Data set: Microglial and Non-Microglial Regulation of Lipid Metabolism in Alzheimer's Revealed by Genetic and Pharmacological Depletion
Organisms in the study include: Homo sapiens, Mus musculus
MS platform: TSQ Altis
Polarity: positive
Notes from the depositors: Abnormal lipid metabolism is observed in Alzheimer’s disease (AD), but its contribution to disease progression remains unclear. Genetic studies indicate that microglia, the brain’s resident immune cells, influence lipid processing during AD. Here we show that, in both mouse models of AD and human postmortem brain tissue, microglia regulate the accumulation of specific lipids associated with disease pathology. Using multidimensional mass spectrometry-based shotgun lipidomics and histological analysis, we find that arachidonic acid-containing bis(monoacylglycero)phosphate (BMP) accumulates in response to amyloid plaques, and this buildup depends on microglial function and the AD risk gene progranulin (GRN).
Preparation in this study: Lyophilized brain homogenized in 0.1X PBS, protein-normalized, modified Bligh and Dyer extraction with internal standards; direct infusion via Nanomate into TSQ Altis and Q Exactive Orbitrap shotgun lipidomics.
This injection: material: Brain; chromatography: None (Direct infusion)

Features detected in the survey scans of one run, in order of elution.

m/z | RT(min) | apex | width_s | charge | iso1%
758.5 | 0.87 | 8.3e5 | 289 | - | -
842.4 | 0.87 | 7.9e5 | 252 | - | -
569.5 | 0.87 | 7.0e5 | 12 | - | -
544.9 | 0.87 | 4.8e5 | 6 | - | -
951.4 | 0.87 | 4.7e5 | 274 | - | -
509.4 | 0.88 | 1.2e6 | 36 | - | -
723.7 | 0.88 | 1.0e6 | 3 | - | -
736.5 | 0.88 | 8.6e5 | 21 | - | -
548.4 | 0.88 | 8.4e5 | 36 | - | -
511.0 | 0.88 | 5.6e5 | 8 | - | -
800.3 | 0.88 | 5.2e5 | 3 | - | -
513.5 | 0.88 | 4.7e5 | 12 | - | -
725.8 | 0.88 | 4.5e5 | 256 | - | -
640.7 | 0.89 | 1.1e6 | 3 | - | -
785.5 | 0.89 | 7.4e5 | 288 | - | -
724.4 | 0.89 | 6.7e5 | 35 | - | -
903.5 | 0.89 | 6.3e5 | 255 | - | -
929.5 | 0.89 | 5.7e5 | 255 | - | -
930.6 | 0.89 | 5.6e5 | 8 | 1 | 91
845.4 | 0.89 | 5.6e5 | 276 | - | -
861.4 | 0.89 | 5.6e5 | 275 | - | -
938.5 | 0.89 | 5.6e5 | 273 | - | -
915.4 | 0.89 | 5.5e5 | 267 | - | -
908.5 | 0.89 | 5.5e5 | 13 | - | -
905.4 | 0.89 | 5.3e5 | 264 | - | -
959.5 | 0.89 | 5.2e5 | 12 | - | -
731.4 | 0.89 | 5.2e5 | 253 | - | -
639.8 | 0.89 | 5.0e5 | 9 | - | -
952.4 | 0.89 | 4.9e5 | 16 | - | -
925.1 | 0.89 | 4.3e5 | 7 | - | -
674.4 | 0.90 | 1.1e6 | 8 | - | -
730.5 | 0.90 | 5.6e5 | 292 | - | -
772.4 | 0.90 | 5.0e5 | 8 | - | -
914.5 | 0.90 | 4.9e5 | 6 | - | -
857.3 | 0.90 | 7.0e5 | 3 | - | -
890.4 | 0.90 | 6.5e5 | 255 | - | -
858.8 | 0.90 | 6.4e5 | 5 | 1 | 81
946.4 | 0.90 | 5.6e5 | 18 | - | -
880.8 | 0.90 | 5.5e5 | 5 | - | -
957.6 | 0.90 | 5.4e5 | 8 | - | -
862.5 | 0.90 | 5.4e5 | 268 | - | -
917.8 | 0.90 | 5.3e5 | 6 | - | -
950.6 | 0.90 | 4.9e5 | 15 | - | -
939.9 | 0.90 | 4.8e5 | 5 | - | -
943.0 | 0.90 | 4.5e5 | 4 | - | -
897.2 | 0.90 | 4.5e5 | 9 | - | -
872.5 | 0.90 | 4.4e5 | 32 | - | -
898.4 | 0.91 | 5.5e5 | 301 | - | -
840.9 | 0.91 | 5.3e5 | 3 | - | -
718.5 | 0.91 | 5.0e5 | 309 | - | -
605.4 | 0.91 | 4.6e5 | 271 | - | -
600.0 | 0.91 | 4.5e5 | 13 | - | -
686.2 | 0.91 | 4.4e5 | 260 | - | -
764.5 | 0.92 | 1.0e6 | 375 | - | -
906.6 | 0.92 | 7.8e5 | 6 | 1 | 74
878.4 | 0.92 | 6.8e5 | 22 | - | -
874.7 | 0.92 | 6.8e5 | 8 | - | -
622.5 | 0.92 | 6.2e5 | 247 | - | -
828.9 | 0.92 | 5.9e5 | 3 | - | -
882.6 | 0.92 | 5.8e5 | 253 | 1 | 81
912.5 | 0.92 | 5.5e5 | 254 | - | -
727.4 | 0.92 | 5.3e5 | 11 | - | -
869.5 | 0.92 | 5.2e5 | 262 | - | -
719.2 | 0.92 | 4.9e5 | 7 | - | -
627.9 | 0.92 | 4.9e5 | 11 | - | -
639.1 | 0.92 | 4.5e5 | 10 | - | -
850.5 | 0.93 | 6.9e5 | 292 | - | -
726.6 | 0.93 | 6.6e5 | 257 | 1 | 75
996.3 | 0.93 | 5.9e5 | 4 | - | -
974.5 | 0.93 | 5.7e5 | 23 | - | -
978.5 | 0.93 | 5.1e5 | 12 | - | -
662.4 | 0.93 | 5.0e5 | 250 | - | -
969.8 | 0.93 | 5.0e5 | 250 | - | -
960.0 | 0.93 | 4.8e5 | 6 | - | -
998.2 | 0.93 | 4.5e5 | 9 | - | -
992.2 | 0.93 | 4.5e5 | 256 | - | -
821.6 | 0.94 | 7.5e5 | 258 | - | -
820.1 | 0.94 | 7.1e5 | 3 | - | -
677.5 | 0.94 | 6.0e5 | 253 | - | -
711.4 | 0.94 | 5.9e5 | 272 | - | -
874.4 | 0.94 | 5.4e5 | 282 | - | -
987.4 | 0.94 | 5.3e5 | 15 | 1 | 71
858.0 | 0.94 | 5.0e5 | 6 | - | -
918.2 | 0.94 | 5.0e5 | 253 | - | -
709.9 | 0.94 | 4.8e5 | 7 | - | -
924.5 | 0.94 | 4.4e5 | 254 | - | -
627.4 | 0.94 | 4.3e5 | 261 | - | -
547.3 | 0.95 | 1.6e6 | 33 | - | -
529.0 | 0.95 | 1.3e6 | 4 | 1 | 33
879.5 | 0.95 | 6.9e5 | 265 | - | -
898.0 | 0.95 | 5.9e5 | 3 | - | -
876.5 | 0.95 | 5.5e5 | 257 | 1 | 65
989.4 | 0.95 | 5.2e5 | 260 | - | -
698.4 | 0.95 | 5.2e5 | 8 | - | -
972.5 | 0.95 | 5.2e5 | 267 | - | -
902.6 | 0.95 | 5.1e5 | 271 | - | -
922.6 | 0.95 | 5.1e5 | 296 | - | -
886.5 | 0.95 | 5.0e5 | 268 | - | -
921.4 | 0.95 | 4.9e5 | 14 | - | -
687.7 | 0.95 | 4.8e5 | 265 | - | -
941.4 | 0.95 | 4.7e5 | 259 | - | -
980.6 | 0.95 | 4.6e5 | 5 | - | -
940.6 | 0.95 | 4.6e5 | 250 | - | -
917.4 | 0.95 | 4.5e5 | 262 | - | -
976.1 | 0.95 | 4.5e5 | 251 | - | -
958.6 | 0.95 | 4.5e5 | 5 | - | -
705.8 | 0.95 | 4.4e5 | 247 | - | -
617.0 | 0.95 | 7.9e5 | 254 | - | -
905.9 | 0.95 | 6.0e5 | 246 | - | -
984.5 | 0.95 | 5.8e5 | 250 | - | -
688.8 | 0.95 | 5.6e5 | 247 | - | -
963.4 | 0.95 | 5.5e5 | 261 | - | -
635.3 | 0.95 | 5.5e5 | 5 | - | -
908.3 | 0.95 | 5.4e5 | 248 | - | -
894.1 | 0.95 | 5.4e5 | 5 | - | -
925.5 | 0.95 | 5.3e5 | 4 | - | -
965.4 | 0.95 | 5.2e5 | 265 | 1 | 89
942.7 | 0.95 | 5.2e5 | 246 | 1 | 92
853.5 | 0.95 | 5.1e5 | 268 | - | -
884.4 | 0.95 | 5.0e5 | 294 | - | -
948.3 | 0.95 | 5.0e5 | 7 | - | -
936.4 | 0.95 | 5.0e5 | 263 | 1 | 85
927.0 | 0.95 | 4.9e5 | 250 | - | -
652.5 | 0.95 | 4.8e5 | 18 | - | -
955.6 | 0.95 | 4.5e5 | 7 | - | -
634.2 | 0.95 | 4.4e5 | 252 | - | -
911.7 | 0.95 | 4.4e5 | 249 | - | -
643.1 | 0.95 | 4.4e5 | 8 | - | -
987.0 | 0.95 | 4.4e5 | 248 | 1 | 95
754.4 | 0.96 | 1.1e6 | 253 | - | -
530.5 | 0.96 | 1.0e6 | 3 | - | -
679.5 | 0.96 | 6.7e5 | 5 | - | -
531.4 | 0.96 | 6.4e5 | 5 | - | -
582.8 | 0.96 | 5.5e5 | 6 | - | -
618.2 | 0.96 | 5.3e5 | 246 | - | -
746.7 | 0.96 | 5.3e5 | 256 | - | -
749.8 | 0.96 | 5.2e5 | 259 | - | -
641.5 | 0.96 | 4.9e5 | 9 | - | -
732.7 | 0.96 | 4.9e5 | 267 | - | -
614.6 | 0.96 | 4.8e5 | 7 | - | -
644.9 | 0.96 | 4.8e5 | 251 | - | -
603.4 | 0.96 | 4.8e5 | 258 | - | -
629.6 | 0.96 | 4.8e5 | 254 | - | -
630.4 | 0.96 | 4.6e5 | 268 | - | -
637.1 | 0.96 | 4.5e5 | 254 | - | -
670.3 | 0.96 | 4.4e5 | 252 | - | -
507.4 | 0.96 | 4.4e5 | 6 | - | -
667.7 | 0.96 | 4.3e5 | 265 | - | -
994.3 | 0.96 | 4.3e5 | 282 | - | -
647.2 | 0.97 | 8.8e5 | 6 | - | -
587.2 | 0.97 | 6.0e5 | 7 | - | -
632.5 | 0.97 | 5.5e5 | 255 | - | -
587.7 | 0.97 | 5.4e5 | 5 | - | -
606.8 | 0.97 | 4.9e5 | 260 | - | -
624.7 | 0.97 | 4.9e5 | 12 | - | -
586.3 | 0.97 | 4.6e5 | 16 | - | -
601.1 | 0.97 | 4.6e5 | 250 | - | -
590.5 | 0.97 | 4.6e5 | 4 | - | -
592.2 | 0.97 | 4.4e5 | 8 | - | -
775.5 | 0.98 | 1.2e6 | 288 | - | -
799.5 | 0.98 | 9.2e5 | 293 | - | -
756.4 | 0.98 | 8.3e5 | 255 | 1 | 72
851.5 | 0.98 | 5.3e5 | 259 | - | -
571.8 | 0.98 | 4.9e5 | 5 | - | -
694.4 | 0.99 | 1.6e6 | 282 | - | -
771.5 | 0.99 | 5.6e5 | 253 | - | -
570.8 | 0.99 | 4.5e5 | 4 | - | -
763.5 | 1.00 | 6.7e5 | 284 | - | -
830.5 | 1.00 | 5.9e5 | 284 | - | -
708.5 | 1.00 | 5.8e5 | 254 | - | -
829.4 | 1.00 | 5.5e5 | 263 | - | -
772.6 | 1.00 | 5.0e5 | 260 | - | -
688.4 | 1.00 | 4.8e5 | 256 | - | -
558.8 | 1.00 | 4.5e5 | 4 | - | -
871.5 | 1.00 | 7.8e5 | 243 | - | -
638.5 | 1.00 | 7.8e5 | 244 | - | -
639.5 | 1.00 | 5.6e5 | 247 | - | -
870.5 | 1.00 | 5.3e5 | 248 | - | -
700.7 | 1.00 | 5.0e5 | 247 | - | -
636.4 | 1.00 | 5.0e5 | 247 | - | -
874.6 | 1.00 | 4.6e5 | 246 | - | -
671.5 | 1.00 | 4.4e5 | 245 | - | -
976.5 | 1.00 | 4.4e5 | 276 | - | -
860.5 | 5.03 | 5.4e5 | 320 | - | -
889.5 | 5.03 | 5.3e5 | 316 | - | -
824.7 | 5.04 | 5.4e5 | 246 | - | -
774.8 | 5.04 | 5.3e5 | 11 | - | -
846.8 | 5.04 | 4.4e5 | 252 | - | -
805.0 | 5.06 | 4.9e5 | 5 | - | -
888.4 | 5.07 | 4.8e5 | 256 | - | -
925.0 | 5.07 | 4.6e5 | 10 | - | -
928.2 | 5.07 | 4.5e5 | 255 | - | -
854.5 | 5.08 | 7.1e5 | 271 | - | -
785.7 | 5.08 | 6.5e5 | 11 | - | -
856.2 | 5.08 | 6.5e5 | 8 | - | -
862.6 | 5.08 | 5.0e5 | 23 | 1 | 74
953.3 | 5.08 | 4.3e5 | 301 | - | -
608.8 | 5.10 | 4.7e5 | 36 | - | -
613.0 | 5.10 | 4.5e5 | 265 | - | -
840.2 | 5.11 | 6.9e5 | 7 | - | -
